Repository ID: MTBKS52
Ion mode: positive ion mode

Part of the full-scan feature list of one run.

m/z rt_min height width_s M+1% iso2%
112.087 14.06 4.1e0 3 - -
505.245 14.07 1.8e1 4 - -
114.012 14.07 1.1e1 5 - -
621.635 14.07 3.0e0 3 - -
158.963 14.08 3.0e1 5 - -
110.021 14.08 1.9e1 4 - -
270.095 14.09 2.8e1 3 - -
537.217 14.09 6.3e0 4 - -
102.129 14.10 1.0e1 6 - -
243.882 14.11 3.7e1 5 - -
313.898 14.11 1.3e1 4 - -
140.956 14.11 1.2e1 5 - -
101.507 14.12 1.5e1 6 - -
156.992 14.12 1.1e1 7 - -
154.966 14.13 1.2e1 2 - -
100.012 14.14 2.0e1 23 - -
138.974 14.14 1.2e1 5 - -
188.985 14.14 8.1e0 5 - -
438.384 14.14 8.1e0 4 - -
291.611 14.14 7.1e0 4 - -
186.980 14.15 3.6e1 6 - -
241.890 14.15 2.3e1 12 - -
101.072 14.15 1.9e1 16 - -
606.578 14.16 4.8e0 5 - -
280.240 14.16 9.5e0 4 - -
484.266 14.16 5.5e0 6 - -
158.966 14.18 2.1e1 9 - -
537.191 14.18 1.6e1 5 - -
541.189 14.19 2.0e1 3 - -
144.988 14.19 1.5e1 6 - -
578.203 14.19 1.2e1 3 - -
538.182 14.19 8.1e0 7 - -
271.096 14.20 2.4e1 9 - -
505.253 14.21 3.5e1 7 - -
113.016 14.22 3.4e1 14 - -
125.969 14.24 8.1e0 6 - -
531.385 14.25 1.0e1 8 - -
130.964 14.25 4.1e0 7 - -
438.380 14.26 4.1e0 5 - -
270.598 14.27 1.5e1 6 - -
295.887 14.27 6.1e0 7 - -
467.433 14.27 5.1e0 4 - -
291.609 14.27 8.4e0 5 - -
156.992 14.28 9.1e0 5 - -
103.960 14.28 5.1e0 3 - -
483.284 14.29 2.1e1 7 - -
102.125 14.29 1.1e1 5 - -
137.967 14.29 1.0e1 9 - -
494.478 14.30 7.1e0 5 - -
111.739 14.30 4.1e0 3 - -
145.961 14.31 3.0e1 6 - -
149.957 14.31 5.1e0 4 - -
540.443 14.31 4.1e0 6 - -
537.194 14.32 1.4e1 10 - -
158.965 14.32 1.3e1 6 - -
154.967 14.32 1.0e1 4 - -
570.469 14.33 1.1e1 4 - -
592.564 14.33 6.4e0 5 - -
476.417 14.33 4.1e0 4 - -
101.509 14.33 1.2e1 10 - -
117.963 14.33 9.1e0 12 - -
114.014 14.33 8.4e0 8 - -
284.917 14.34 2.8e1 7 - -
685.110 14.36 1.1e1 8 - -
541.206 14.37 2.7e1 4 - -
483.272 14.37 2.1e1 8 - -
141.960 14.38 2.1e1 4 - -
244.891 14.38 1.2e1 4 - -
270.599 14.38 1.0e1 4 - -
520.483 14.38 4.1e0 4 - -
100.954 14.38 8.1e0 4 - -
507.458 14.38 4.1e0 4 - -
507.275 14.39 1.4e1 7 - -
272.098 14.39 7.1e0 6 - -
186.982 14.41 3.6e1 4 - -
113.018 14.41 2.9e1 8 - -
443.340 14.41 1.5e1 5 - -
102.129 14.41 1.3e1 7 - -
113.016 14.42 3.1e1 5 - -
290.613 14.42 1.9e1 6 - -
101.012 14.42 1.3e1 14 - -
619.450 14.42 5.1e0 5 - -
543.185 14.43 1.0e1 4 - -
408.369 14.43 8.1e0 5 - -
144.985 14.44 2.2e1 5 - -
467.277 14.44 1.8e1 4 - -
391.284 14.44 5.1e0 3 - -
443.331 14.44 1.5e1 3 - -
367.200 14.44 1.4e1 4 - -
128.959 14.44 6.5e0 10 - -
169.976 14.44 3.0e0 5 - -
258.916 14.45 1.0e1 4 - -
453.784 14.45 7.1e0 3 - -
101.512 14.46 1.1e1 6 - -
580.585 14.46 9.1e0 3 - -
707.498 14.46 4.1e0 5 - -
506.260 14.47 1.3e1 11 - -
112.972 14.47 1.0e1 5 - -
582.579 14.47 7.1e0 4 - -
466.271 14.48 3.6e1 5 - -
100.014 14.48 1.6e1 5 - -
158.966 14.49 1.4e1 4 - -
270.096 14.49 3.3e1 5 - -
541.201 14.49 3.3e1 7 - -
101.074 14.50 2.0e1 9 - -
312.262 14.50 1.4e1 3 - -
291.615 14.51 1.0e1 5 - -
138.976 14.51 9.4e0 7 - -
504.442 14.51 6.1e0 3 - -
186.984 14.52 3.5e1 13 - -
650.665 14.52 4.1e0 2 - -
483.282 14.53 1.6e1 7 - -
270.600 14.53 9.1e0 5 - -
614.474 14.53 7.1e0 5 - -
509.513 14.53 4.1e0 3 - -
498.510 14.54 7.1e0 3 - -
562.542 14.54 6.1e0 3 - -
112.515 14.57 2.6e1 5 - -
524.524 14.57 8.1e0 4 - -
534.501 14.57 7.1e0 3 - -
241.886 14.58 2.5e1 12 - -
628.562 14.58 8.4e0 5 - -
113.514 14.59 5.1e0 6 - -
466.264 14.60 3.4e1 6 - -
128.957 14.60 7.1e0 5 - -
522.523 14.60 5.1e0 3 - -
466.278 14.60 3.1e1 5 - -
540.204 14.60 1.4e1 6 - -
223.990 14.61 2.7e1 11 - -
487.377 14.61 9.1e0 4 - -
138.975 14.62 1.1e1 3 - -
548.529 14.62 1.0e1 4 - -
154.965 14.62 8.1e0 3 - -
448.251 14.63 3.1e1 4 - -
245.885 14.64 2.4e1 15 - -
144.984 14.64 1.8e1 3 - -
101.009 14.64 1.2e1 3 - -
536.525 14.64 9.0e0 5 - -
614.499 14.64 3.0e0 4 - -
145.957 14.65 2.4e1 5 - -
313.904 14.65 1.2e1 5 - -
672.644 14.65 3.0e0 5 - -
508.488 14.65 1.2e1 4 - -
456.454 14.65 6.4e0 4 - -
103.961 14.65 5.1e0 4 - -
100.956 14.66 1.0e1 4 - -
594.585 14.66 8.1e0 4 - -
593.606 14.66 8.1e0 5 - -
311.257 14.67 3.7e1 5 - -
654.332 14.67 1.7e1 5 - -
522.503 14.67 1.4e1 6 - -
663.656 14.67 5.1e0 4 - -
165.991 14.68 1.8e1 6 - -
578.555 14.68 1.0e1 5 - -
687.113 14.68 7.1e0 5 - -
142.992 14.69 2.2e1 11 - -
466.271 14.69 2.1e1 3 - -
562.529 14.69 8.1e0 2 - -
111.912 14.70 3.7e0 9 - -
647.632 14.70 3.0e0 5 - -
101.013 14.71 9.0e0 4 - -
547.508 14.71 5.1e0 5 - -
314.280 14.71 1.4e1 4 - -
291.609 14.71 1.1e1 7 - -
927.237 14.71 1.1e1 8 - -
115.970 14.72 2.6e1 3 - -
101.072 14.72 2.5e1 8 - -
101.508 14.72 1.1e1 2 - -
137.974 14.72 8.1e0 7 - -
553.541 14.72 7.1e0 4 - -
484.482 14.73 9.1e0 6 - -
596.615 14.73 8.1e0 6 - -
128.949 14.73 5.1e0 5 - -
100.016 14.74 1.6e1 3 - -
610.623 14.74 1.1e1 4 - -
466.446 14.74 8.1e0 4 - -
112.084 14.74 5.9e0 5 - -
540.434 14.75 9.4e0 4 - -
590.574 14.75 9.1e0 7 - -
521.496 14.75 9.1e0 3 - -
494.475 14.76 1.5e1 10 - -
161.976 14.76 9.1e0 3 - -
117.965 14.76 8.1e0 3 - -
537.527 14.76 6.1e0 4 - -
492.468 14.76 1.1e1 4 - -
538.532 14.76 8.1e0 4 - -
610.639 14.76 7.1e0 4 - -
223.991 14.77 3.0e1 8 - -
506.247 14.77 8.4e0 4 - -
580.571 14.78 1.8e1 5 - -
619.609 14.79 7.1e0 4 - -
355.289 14.79 4.1e0 6 - -
579.563 14.79 4.1e0 5 - -
145.956 14.80 3.2e1 4 - -
506.475 14.80 1.4e1 6 - -
624.643 14.80 6.1e0 4 - -
103.955 14.80 4.1e0 3 - -
102.126 14.81 1.5e1 7 - -
594.611 14.81 1.4e1 6 - -
158.964 14.81 1.4e1 6 - -
582.589 14.81 1.0e1 6 - -
188.981 14.82 9.5e0 3 - -
466.435 14.82 9.1e0 3 - -
676.660 14.82 1.2e1 4 - -
634.629 14.82 1.2e1 5 - -
574.536 14.82 1.0e1 2 - -
568.590 14.83 1.0e1 6 - -
314.288 14.83 1.0e1 5 - -
547.511 14.83 7.1e0 3 - -
622.615 14.84 1.2e1 4 - -
142.989 14.86 2.3e1 3 - -
158.967 14.86 1.7e1 3 - -
608.595 14.86 1.1e1 5 - -
682.163 14.86 7.1e0 3 - -
602.542 14.86 7.1e0 3 - -
500.514 14.86 4.1e0 5 - -
508.493 14.87 1.7e1 7 - -
578.581 14.87 1.3e1 6 - -
522.499 14.87 1.8e1 6 - -
466.261 14.87 1.7e1 4 - -
639.136 14.87 1.6e1 4 - -
496.498 14.87 1.4e1 5 - -
504.449 14.87 1.1e1 4 - -
513.530 14.87 4.1e0 3 - -
505.252 14.88 3.6e1 6 - -
144.985 14.88 2.5e1 6 - -
607.588 14.88 8.1e0 5 - -
433.241 14.88 8.1e0 4 - -
165.990 14.89 2.2e1 9 - -
286.910 14.90 2.3e1 4 - -
244.894 14.90 1.6e1 3 - -
641.132 14.90 8.1e0 4 - -
687.122 14.90 7.1e0 5 - -
270.096 14.91 2.2e1 3 - -
610.630 14.92 1.8e1 6 - -
510.506 14.93 1.7e1 5 - -
496.487 14.93 1.7e1 3 - -
102.128 14.93 9.1e0 4 - -
494.819 14.93 1.4e1 3 - -
559.476 14.93 3.1e0 8 - -
100.960 14.94 1.5e1 4 - -
500.505 14.94 7.9e0 6 - -
637.648 14.94 6.9e0 3 - -
125.966 14.94 6.1e0 5 - -
482.476 14.95 1.6e1 4 - -
511.499 14.96 1.0e1 5 - -
247.880 14.96 9.1e0 5 - -
110.020 14.97 2.7e1 9 - -
142.994 14.97 2.6e1 7 - -
632.614 14.97 1.0e1 3 - -
506.257 14.97 1.0e1 5 - -
520.489 14.98 2.0e1 8 - -
183.965 14.98 1.6e1 5 - -
302.988 14.98 1.1e1 4 - -
550.534 15.00 2.0e1 5 - -
285.909 15.00 1.5e1 3 - -
137.969 15.00 1.3e1 5 - -
498.496 15.00 1.3e1 5 - -
549.517 15.00 1.2e1 5 - -
588.550 15.00 1.1e1 5 - -
286.916 15.01 2.5e1 6 - -
524.529 15.01 1.9e1 8 - -
504.459 15.01 9.7e0 5 - -
101.073 15.02 3.6e1 14 - -
560.523 15.02 1.6e1 5 - -
602.543 15.02 8.3e0 6 - -
716.705 15.02 6.1e0 5 - -
470.491 15.02 6.1e0 5 - -
156.993 15.03 2.4e1 4 - -
256.914 15.03 2.3e1 4 - -
313.906 15.03 1.6e1 4 - -
606.593 15.04 1.5e1 7 - -
207.020 15.04 1.4e1 3 - -
508.497 15.04 1.3e1 5 - -
101.961 15.04 8.1e0 8 - -
102.087 15.04 5.4e0 7 - -
538.544 15.04 2.0e1 6 - -
506.482 15.04 1.7e1 4 - -
565.553 15.04 9.1e0 4 - -
244.888 15.05 2.2e1 5 - -
534.509 15.05 2.1e1 4 - -
512.513 15.05 1.6e1 6 - -
558.512 15.05 1.1e1 3 - -
339.349 15.05 8.1e0 5 - -
110.020 15.06 3.3e1 15 - -
114.019 15.06 2.4e1 10 - -
102.126 15.07 1.9e1 7 - -
662.654 15.07 1.1e1 8 - -
511.492 15.07 9.1e0 4 - -
605.592 15.07 7.1e0 5 - -
111.643 15.07 6.1e0 4 - -
526.535 15.08 1.7e1 7 - -
154.972 15.08 1.4e1 7 - -
126.960 15.08 8.1e0 6 - -
507.277 15.09 2.9e1 6 - -
146.987 15.09 2.0e1 4 - -
496.493 15.09 2.0e1 5 - -
554.565 15.09 1.8e1 6 - -
715.200 15.09 1.8e1 7 - -
523.503 15.09 1.4e1 5 - -
100.101 15.09 8.1e0 2 - -
615.556 15.09 6.6e0 4 - -
109.518 15.09 6.1e0 4 - -
117.960 15.09 2.3e1 8 - -
508.486 15.09 2.1e1 4 - -
167.986 15.09 1.6e1 4 - -
658.619 15.09 9.1e0 4 - -
156.991 15.10 1.9e1 6 - -
188.982 15.10 1.2e1 4 - -
451.804 15.10 1.0e1 4 - -
146.982 15.11 2.4e1 8 - -
564.553 15.11 2.2e1 6 - -
660.628 15.11 1.2e1 8 - -
518.469 15.11 1.2e1 6 - -
494.825 15.12 2.2e1 5 - -
480.462 15.12 1.4e1 3 - -
207.017 15.12 9.1e0 4 - -
604.583 15.13 2.0e1 4 - -
313.904 15.13 1.8e1 7 - -
590.565 15.13 1.4e1 6 - -
579.575 15.13 1.1e1 3 - -
581.579 15.13 1.0e1 6 - -
105.951 15.13 8.1e0 5 - -
102.077 15.13 8.1e0 5 - -
521.498 15.13 7.1e0 7 - -
510.504 15.14 2.5e1 7 - -
113.522 15.14 1.6e1 6 - -
636.647 15.14 1.5e1 3 - -
101.968 15.14 1.4e1 10 - -
302.989 15.14 9.1e0 6 - -
125.977 15.15 1.7e1 5 - -
638.643 15.15 1.1e1 5 - -
114.018 15.15 3.2e1 18 - -
538.528 15.15 2.0e1 7 - -
128.955 15.15 7.1e0 6 - -
512.514 15.16 2.3e1 4 - -
494.473 15.16 1.7e1 4 - -
131.532 15.16 9.5e0 10 - -
671.649 15.16 5.1e0 4 - -
350.269 15.16 4.1e0 3 - -
167.988 15.17 1.8e1 8 - -
591.562 15.17 1.7e1 10 - -
102.509 15.17 1.6e1 4 - -
112.117 15.17 1.1e1 3 - -
112.091 15.17 9.1e0 4 - -
142.991 15.18 3.6e1 30 - -
467.274 15.18 1.1e1 5 - -
447.247 15.18 1.1e1 7 - -
570.582 15.18 9.1e0 4 - -
700.673 15.18 8.1e0 4 - -
652.643 15.19 1.8e1 4 - -
566.569 15.19 1.7e1 6 - -
246.882 15.19 1.3e1 4 - -
539.211 15.19 1.1e1 4 - -
494.807 15.20 2.2e1 7 - -
928.261 15.20 1.0e1 4 - -
138.982 15.20 3.4e1 11 - -
526.535 15.20 2.0e1 5 - -
182.196 15.20 1.7e1 4 - -
539.535 15.20 1.7e1 11 - -
100.957 15.20 1.4e1 4 - -
658.642 15.20 9.1e0 3 - -
201.978 15.20 8.1e0 3 - -
313.908 15.21 2.5e1 3 - -
507.287 15.21 2.2e1 4 - -
540.558 15.21 2.1e1 11 - -
137.967 15.21 1.9e1 4 - -
541.211 15.21 1.5e1 5 - -
535.524 15.21 1.2e1 4 - -
256.916 15.22 3.0e1 9 - -
927.243 15.22 1.7e1 6 - -
102.131 15.22 1.4e1 12 - -
664.663 15.22 1.4e1 6 - -
109.517 15.22 1.1e1 5 - -
670.642 15.22 9.1e0 3 - -
687.640 15.22 7.1e0 5 - -
111.949 15.22 6.5e0 4 - -
551.538 15.23 1.2e1 5 - -
594.590 15.24 2.7e1 5 - -
562.533 15.24 2.2e1 8 - -
588.542 15.24 1.8e1 4 - -
510.511 15.25 2.3e1 3 - -
597.597 15.25 1.2e1 4 - -
215.895 15.25 9.1e0 5 - -
637.291 15.25 8.1e0 3 - -
241.890 15.26 3.1e1 14 - -
541.211 15.26 1.5e1 5 - -
640.647 15.26 9.1e0 4 - -
111.758 15.26 6.1e0 6 - -
472.494 15.26 4.1e0 5 - -
592.590 15.26 2.6e1 6 - -
301.151 15.26 7.1e0 4 - -
604.574 15.27 2.2e1 4 - -
580.591 15.27 2.0e1 6 - -
103.958 15.27 1.6e1 7 - -
647.614 15.27 1.0e1 4 - -
105.955 15.27 9.9e0 3 - -
554.562 15.28 2.3e1 7 - -
635.634 15.28 1.5e1 10 - -
593.278 15.29 3.4e1 5 - -
